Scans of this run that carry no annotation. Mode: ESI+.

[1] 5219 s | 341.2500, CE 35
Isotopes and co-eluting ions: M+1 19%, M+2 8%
{"productMz": [151.1870, 186.9414, 207.7598, 225.1537, 294.2146, 300.9776, 307.2939, 323.2023, 325.3000, 326.2516], "h": [4, 4, 2, 5, 2, 12, 7, 3, 100, 7]}

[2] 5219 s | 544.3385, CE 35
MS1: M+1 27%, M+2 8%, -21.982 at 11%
{"productMz": [184.2271, 224.9381, 283.2906, 337.3387, 357.2701, 376.3754, 377.3065, 457.2903, 469.4915, 472.1683, 493.5717, 495.3927, 498.3478, 508.0838, 525.9547, 526.5783, 535.1225], "h": [6, 6, 4, 3, 2, 3, 6, 10, 3, 3, 5, 5, 5, 7, 7, 100, 3]}

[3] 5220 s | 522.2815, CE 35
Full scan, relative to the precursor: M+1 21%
{"productMz": [337.4136, 346.3380, 417.2550, 504.3242], "h": [22, 5, 3, 100]}

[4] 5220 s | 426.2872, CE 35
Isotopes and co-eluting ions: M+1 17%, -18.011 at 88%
{"productMz": [132.9743, 159.0200, 266.9568, 289.1130, 339.1966, 368.9595, 385.8110, 394.4634, 407.4731, 408.1997, 409.0354, 411.2878], "h": [11, 7, 25, 7, 57, 16, 64, 12, 19, 100, 15, 11]}

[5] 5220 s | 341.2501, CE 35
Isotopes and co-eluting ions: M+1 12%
{"productMz": [156.8426, 173.1929, 177.1021, 185.0956, 208.8067, 224.0225, 245.0769, 258.1040, 301.2040, 302.0025, 306.2756, 307.3338, 324.2754, 326.3340], "h": [11, 11, 16, 18, 44, 19, 23, 30, 40, 11, 26, 100, 30, 18]}

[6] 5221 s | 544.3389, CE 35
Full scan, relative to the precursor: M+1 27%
{"productMz": [184.0837, 208.0374, 237.2749, 251.9954, 254.9712, 389.4506, 457.3322, 479.8665, 503.1088, 517.3868, 526.5458, 527.3755], "h": [26, 3, 2, 3, 4, 6, 8, 7, 10, 18, 100, 8]}

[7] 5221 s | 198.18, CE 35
{"productMz": [57.0058, 60.0236, 69.0843, 71.9615, 81.0533, 82.9249, 83.9231, 84.9850, 85.9220, 93.0925, 94.9474, 98.0939, 99.8856, 107.0373, 109.0712, 111.0428, 114.1139, 114.9957, 117.9588, 120.9975, 123.0647, 126.0482, 128.0666, 138.1598, 141.1504, 150.1250, 156.1384, 156.8631, 162.1771, 179.9570, 181.1354], "h": [3, 3, 14, 23, 15, 100, 2, 4, 7, 5, 46, 4, 35, 27, 12, 30, 25, 5, 6, 39, 3, 2, 11, 7, 11, 3, 6, 24, 9, 2, 5]}

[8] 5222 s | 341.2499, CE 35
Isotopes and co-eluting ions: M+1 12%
{"productMz": [143.0221, 157.0903, 187.1671, 197.1050, 245.2859, 299.1350, 323.2477], "h": [3, 2, 3, 3, 2, 6, 100]}

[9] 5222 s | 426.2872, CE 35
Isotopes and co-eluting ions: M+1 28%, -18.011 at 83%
{"productMz": [160.0605, 163.0716, 199.0601, 209.2210, 215.1817, 244.0833, 262.8681, 272.2013, 275.1529, 279.0604, 339.2223, 364.3507, 382.1062, 395.2721, 397.7161, 408.2074, 409.2033], "h": [11, 16, 8, 18, 5, 4, 23, 18, 12, 7, 6, 10, 10, 11, 7, 100, 21]}

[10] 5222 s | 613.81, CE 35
{"productMz": [266.9820, 355.8453, 356.9669, 371.9217, 476.1256, 507.1000, 508.1786, 537.7789, 564.4118, 570.7353, 577.2957, 595.4113, 596.3433], "h": [16, 27, 29, 15, 61, 30, 13, 21, 8, 20, 27, 42, 100]}

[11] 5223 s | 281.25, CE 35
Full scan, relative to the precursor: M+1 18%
{"productMz": [99.0047, 108.9777, 119.0352, 121.0114, 123.1337, 125.0842, 133.1109, 135.0894, 136.9725, 147.0644, 148.9547, 153.0104, 161.0800, 163.0128, 169.0466, 170.9931, 175.0064, 179.0675, 183.1082, 189.1002, 199.1997, 205.1039, 211.1038, 220.2411, 223.1933, 224.9955, 235.2593, 237.1938, 239.2764, 240.0544, 245.2347, 246.2516, 263.2557, 264.2361, 272.1329], "h": [2, 4, 4, 3, 2, 2, 2, 7, 7, 6, 4, 3, 5, 6, 5, 8, 4, 5, 6, 4, 6, 11, 2, 2, 4, 7, 4, 4, 29, 2, 67, 9, 100, 10, 10]}

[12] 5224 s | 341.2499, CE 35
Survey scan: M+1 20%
{"productMz": [156.9896, 247.2598, 259.1673, 299.3050, 305.3572, 323.3132], "h": [2, 9, 2, 2, 2, 100]}

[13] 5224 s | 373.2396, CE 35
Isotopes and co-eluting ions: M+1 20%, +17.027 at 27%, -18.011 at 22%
{"productMz": [147.1396, 155.1485, 215.1445, 217.1056, 227.1583, 230.9366, 259.7220, 265.2941, 271.1340, 279.2440, 281.2501, 294.9596, 323.9857, 331.8550, 337.2926, 339.1442, 355.2769], "h": [5, 7, 7, 4, 2, 2, 3, 10, 2, 20, 34, 5, 6, 2, 7, 6, 100]}

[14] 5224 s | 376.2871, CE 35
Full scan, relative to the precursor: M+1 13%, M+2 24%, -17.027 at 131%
{"productMz": [108.8772, 181.0870, 195.0632, 200.8563, 207.2611, 211.0175, 215.9869, 225.2232, 232.9815, 249.0734, 255.1249, 257.0659, 272.0641, 279.2112, 295.1184, 326.9996, 331.0140, 334.8350, 340.8260, 344.9400, 349.1192, 372.2224], "h": [6, 7, 7, 15, 5, 5, 16, 5, 3, 15, 5, 15, 27, 8, 13, 58, 8, 32, 100, 16, 3, 4]}

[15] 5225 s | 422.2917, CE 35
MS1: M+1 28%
{"productMz": [134.9984, 141.8869, 147.0625, 148.8944, 153.0810, 155.0653, 158.9505, 163.1564, 176.9786, 185.2361, 219.2596, 236.2397, 257.2110, 265.3080, 284.2609, 337.2220, 351.2834, 355.6953, 357.2239, 362.6546, 371.1666, 376.3045, 381.1731, 386.2520, 390.9761, 404.2501, 405.0858], "h": [27, 36, 19, 69, 21, 100, 100, 40, 29, 62, 44, 37, 45, 89, 32, 98, 51, 26, 98, 62, 32, 43, 78, 50, 39, 83, 45]}

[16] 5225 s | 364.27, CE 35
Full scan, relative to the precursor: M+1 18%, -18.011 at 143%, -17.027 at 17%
{"productMz": [130.9555, 133.1713, 144.8435, 202.9727, 214.9469, 278.3439, 292.8578, 305.1203, 328.7719, 346.2056, 347.4237, 353.0480], "h": [65, 45, 18, 72, 97, 33, 35, 55, 24, 100, 94, 26]}

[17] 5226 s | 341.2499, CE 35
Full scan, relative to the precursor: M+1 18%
{"productMz": [135.0600, 247.2035, 259.0348, 305.2524, 323.3344, 325.0417], "h": [3, 4, 3, 5, 100, 3]}

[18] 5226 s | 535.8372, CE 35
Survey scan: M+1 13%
{"productMz": [311.3636, 330.3398, 353.2503, 357.2392, 414.6734, 445.1288, 449.4875, 455.5248, 463.5228, 474.5662, 494.2042, 498.7017, 499.4990, 518.5919, 519.4745, 525.9338], "h": [21, 19, 28, 26, 15, 27, 100, 24, 35, 17, 29, 58, 15, 49, 34, 42]}

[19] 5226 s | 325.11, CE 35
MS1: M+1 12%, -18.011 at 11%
{"productMz": [156.9636, 163.0068, 212.1207, 213.0973, 222.9858, 247.2431, 253.1049, 258.7742, 268.1021, 269.2017, 279.0882, 284.1893, 288.7803, 307.1655], "h": [4, 2, 5, 2, 2, 2, 3, 3, 100, 94, 3, 2, 31, 23]}

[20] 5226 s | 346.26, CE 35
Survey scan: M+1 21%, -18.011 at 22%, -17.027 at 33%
{"productMz": [126.9778, 136.9956, 140.9476, 148.8929, 151.0118, 152.8451, 155.1445, 163.1129, 165.1242, 167.1609, 168.9220, 179.1077, 185.0978, 195.1235, 203.1232, 210.9863, 214.0956, 223.0605, 226.9362, 235.0957, 249.2656, 253.0720, 261.1676, 276.9964, 279.2690, 293.1242, 296.0504, 296.9657, 304.8274, 310.3804, 311.1424, 314.9945, 318.0184, 328.2020, 329.1505, 331.6746], "h": [6, 8, 10, 9, 15, 5, 13, 13, 9, 10, 11, 5, 11, 13, 12, 13, 5, 23, 5, 16, 7, 9, 17, 7, 81, 45, 5, 15, 11, 35, 16, 18, 4, 100, 56, 9]}

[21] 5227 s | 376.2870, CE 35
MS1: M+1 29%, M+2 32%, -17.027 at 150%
{"productMz": [141.0124, 151.0448, 154.9300, 204.1820, 250.9766, 316.3044, 327.2713, 331.8785, 334.9723, 341.3194, 357.9571, 358.9121], "h": [3, 3, 3, 5, 3, 6, 4, 5, 10, 100, 10, 29]}

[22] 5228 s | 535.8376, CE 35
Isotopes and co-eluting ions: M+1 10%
{"productMz": [258.1818, 286.2215, 298.3267, 311.1120, 353.0103, 355.2781, 423.2188, 447.2988, 453.9507, 480.4548, 500.3737, 501.6048, 517.5059, 518.9174], "h": [25, 18, 29, 19, 15, 67, 20, 96, 45, 20, 22, 16, 100, 33]}

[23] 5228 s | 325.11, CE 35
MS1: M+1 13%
{"productMz": [144.8244, 157.0766, 162.8311, 212.0802, 247.1152, 268.1362, 269.1568, 271.1998, 288.9710, 307.0932], "h": [2, 3, 4, 3, 2, 100, 71, 7, 19, 11]}

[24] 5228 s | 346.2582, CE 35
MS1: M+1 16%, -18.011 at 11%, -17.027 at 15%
{"productMz": [124.8521, 137.0240, 139.0324, 144.9240, 151.0533, 160.9211, 163.0509, 165.1458, 174.8755, 195.1532, 197.1496, 209.1531, 221.2294, 223.2478, 226.8578, 231.0926, 234.0585, 237.0336, 241.2664, 247.3029, 250.0514, 259.9561, 274.0745, 275.3153, 283.2987, 288.0191, 293.2488, 295.1824, 297.3462, 301.1532, 304.8374, 310.3858, 310.9877, 328.3221, 329.0526, 336.8846], "h": [5, 7, 5, 4, 6, 7, 16, 10, 8, 13, 13, 14, 14, 7, 6, 4, 8, 4, 8, 5, 8, 5, 11, 20, 4, 4, 10, 4, 32, 5, 17, 8, 9, 100, 36, 10]}

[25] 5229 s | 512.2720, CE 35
{"productMz": [380.7524, 418.4505, 452.2585, 471.3495, 476.4650, 494.1451], "h": [100, 31, 68, 71, 33, 69]}

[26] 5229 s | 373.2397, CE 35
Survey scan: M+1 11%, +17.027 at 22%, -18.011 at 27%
{"productMz": [117.0500, 123.1263, 133.0488, 161.0012, 168.8053, 171.1096, 174.9219, 196.8268, 201.1818, 211.1927, 222.9148, 243.0972, 250.9381, 259.2857, 265.3094, 271.1008, 273.1564, 279.2707, 281.3362, 327.1598, 342.0358, 345.3069, 353.2817, 355.4063, 356.9732], "h": [3, 6, 24, 4, 9, 4, 9, 8, 7, 7, 5, 14, 17, 12, 18, 13, 4, 56, 23, 14, 2, 18, 5, 100, 6]}

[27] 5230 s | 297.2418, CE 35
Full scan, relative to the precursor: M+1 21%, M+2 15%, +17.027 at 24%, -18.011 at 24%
{"productMz": [140.9740, 154.9300, 168.7999, 189.0976, 196.9413, 237.2956, 238.8120, 243.3073, 257.1996, 261.1705, 279.2696], "h": [2, 3, 3, 3, 6, 3, 5, 4, 2, 5, 100]}

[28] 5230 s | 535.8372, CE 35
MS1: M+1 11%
{"productMz": [211.0645, 375.3311, 406.2651, 429.4525, 444.9756, 468.4607, 483.2210, 489.4391, 499.1744, 500.5000, 508.2689, 517.2093, 518.0789, 520.1686, 527.3524], "h": [34, 19, 41, 33, 34, 27, 51, 13, 19, 17, 22, 100, 12, 18, 80]}

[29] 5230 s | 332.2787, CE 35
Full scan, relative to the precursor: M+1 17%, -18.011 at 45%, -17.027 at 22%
{"productMz": [126.1156, 135.0211, 145.0848, 151.0722, 164.9812, 171.1072, 183.0329, 195.1114, 205.1547, 209.2086, 211.1183, 220.9015, 233.1779, 247.9523, 250.9633, 261.2998, 279.0767, 282.9408, 289.9926, 290.8047, 291.7531, 297.3395, 309.8644, 314.7634, 323.3364], "h": [4, 4, 6, 6, 8, 9, 22, 10, 17, 7, 12, 6, 10, 8, 16, 9, 100, 30, 7, 20, 16, 40, 14, 36, 27]}

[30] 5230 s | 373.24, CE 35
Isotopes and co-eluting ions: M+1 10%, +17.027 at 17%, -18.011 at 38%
{"productMz": [116.9666, 130.8300, 133.0314, 146.9239, 159.1461, 160.8774, 172.9670, 196.9069, 215.1912, 217.0750, 227.0410, 233.2279, 238.9617, 265.1953, 275.0393, 277.3020, 279.1810, 281.1806, 310.2635, 315.1476, 324.6763, 327.3232, 354.2953, 355.2951, 356.3478, 357.1243, 363.9394], "h": [6, 6, 5, 6, 4, 7, 14, 5, 2, 5, 3, 4, 4, 14, 6, 22, 11, 13, 3, 2, 7, 8, 4, 100, 7, 3, 3]}

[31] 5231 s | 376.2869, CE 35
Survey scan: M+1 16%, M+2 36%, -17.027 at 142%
{"productMz": [140.9109, 198.0870, 204.8261, 241.2747, 256.1333, 268.1778, 271.2500, 282.9585, 322.9257, 327.0349, 340.0437, 341.1675, 358.4103, 359.1834], "h": [6, 13, 3, 13, 9, 8, 12, 6, 20, 11, 3, 100, 76, 25]}

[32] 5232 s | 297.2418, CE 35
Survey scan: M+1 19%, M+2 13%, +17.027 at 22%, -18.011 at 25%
{"productMz": [183.0326, 197.2149, 207.2654, 213.1585, 225.1788, 227.2390, 237.0273, 239.1030, 243.1694, 261.1862, 279.1844], "h": [4, 4, 2, 4, 3, 2, 4, 12, 2, 5, 100]}

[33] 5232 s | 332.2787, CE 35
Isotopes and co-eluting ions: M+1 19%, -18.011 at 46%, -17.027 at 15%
{"productMz": [107.0148, 112.8983, 127.0138, 132.8339, 135.0886, 149.1658, 151.1778, 155.1072, 156.0517, 167.0993, 181.1302, 185.9613, 200.0462, 203.1821, 209.1318, 211.1575, 215.9060, 216.9512, 222.9485, 224.9432, 238.9321, 253.0688, 254.9651, 261.0649, 276.1310, 279.2355, 283.2213, 286.1113, 287.3062, 291.0179, 297.1310, 299.0699, 299.9897, 300.9327, 308.9658, 315.2819], "h": [13, 15, 17, 10, 6, 6, 39, 17, 8, 12, 9, 13, 17, 28, 13, 15, 16, 7, 14, 5, 22, 8, 6, 9, 9, 100, 39, 27, 20, 21, 15, 17, 27, 23, 6, 66]}

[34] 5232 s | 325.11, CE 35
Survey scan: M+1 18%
{"productMz": [162.8138, 212.1519, 225.1556, 247.1742, 259.1853, 268.1289, 269.1871, 270.9987, 279.0553, 288.1323, 288.9684, 307.1454, 308.2173], "h": [2, 4, 2, 3, 2, 100, 68, 5, 2, 2, 14, 19, 2]}

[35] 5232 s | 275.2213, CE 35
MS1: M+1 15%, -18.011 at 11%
{"productMz": [165.0277, 187.1782, 205.1472, 217.0569, 233.1180, 233.9177, 234.7939, 247.2015, 257.2422], "h": [2, 4, 6, 3, 6, 5, 2, 3, 100]}

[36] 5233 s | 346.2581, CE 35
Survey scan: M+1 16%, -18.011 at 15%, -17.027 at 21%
{"productMz": [112.9467, 140.9375, 151.1818, 153.0763, 165.0519, 182.8814, 185.1962, 199.8581, 210.9304, 213.1647, 217.2231, 222.9609, 225.2731, 227.2809, 230.1363, 239.8824, 243.2769, 251.2924, 253.1743, 257.0070, 261.1984, 268.2233, 269.2928, 274.9714, 279.3049, 293.2784, 297.1682, 300.2377, 305.3192, 310.2290, 311.0867, 315.3404, 325.8660, 327.0799, 328.1917, 328.9514], "h": [6, 11, 7, 5, 10, 6, 24, 11, 24, 8, 9, 9, 23, 15, 9, 4, 21, 22, 18, 5, 23, 7, 17, 15, 65, 22, 8, 14, 15, 18, 20, 32, 34, 17, 100, 48]}

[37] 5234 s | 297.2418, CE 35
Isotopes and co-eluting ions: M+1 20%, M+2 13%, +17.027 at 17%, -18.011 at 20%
{"productMz": [167.0199, 183.0759, 197.1244, 210.9726, 221.2447, 225.2023, 237.2224, 239.2090, 251.2834, 261.0513, 279.2316], "h": [2, 2, 3, 2, 3, 2, 3, 9, 3, 2, 100]}

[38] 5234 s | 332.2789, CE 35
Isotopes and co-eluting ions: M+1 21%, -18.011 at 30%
{"productMz": [134.9672, 137.1728, 162.1315, 183.2201, 208.9541, 221.1223, 250.3031, 261.1564, 289.1823, 300.8368, 314.3146], "h": [39, 12, 13, 14, 9, 13, 13, 8, 52, 7, 100]}

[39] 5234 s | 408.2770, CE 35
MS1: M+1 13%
{"productMz": [121.0683, 146.9907, 169.1116, 201.1261, 213.0511, 257.0651, 259.2662, 261.2491, 263.9871, 281.3097, 284.2357, 284.9640, 287.1211, 318.8561, 327.2506, 341.2017, 354.4160, 355.2252, 358.7022, 359.3037, 363.3756, 371.9731, 373.0802, 377.2507, 390.3933, 391.3127, 400.0329], "h": [4, 15, 5, 4, 8, 17, 4, 8, 18, 29, 8, 4, 23, 5, 9, 44, 11, 3, 27, 18, 14, 13, 21, 9, 100, 9, 7]}

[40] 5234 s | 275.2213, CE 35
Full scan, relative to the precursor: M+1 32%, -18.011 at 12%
{"productMz": [229.2696, 233.2900, 234.0792, 246.0625, 246.9866, 257.3016, 266.1102], "h": [2, 6, 3, 3, 4, 100, 3]}

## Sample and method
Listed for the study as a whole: food metagenome, blank sample
Instrument: LTQ-FT (Thermo Fisher Scientific)
Run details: food: Liquid milk; organism: food metagenome
Project: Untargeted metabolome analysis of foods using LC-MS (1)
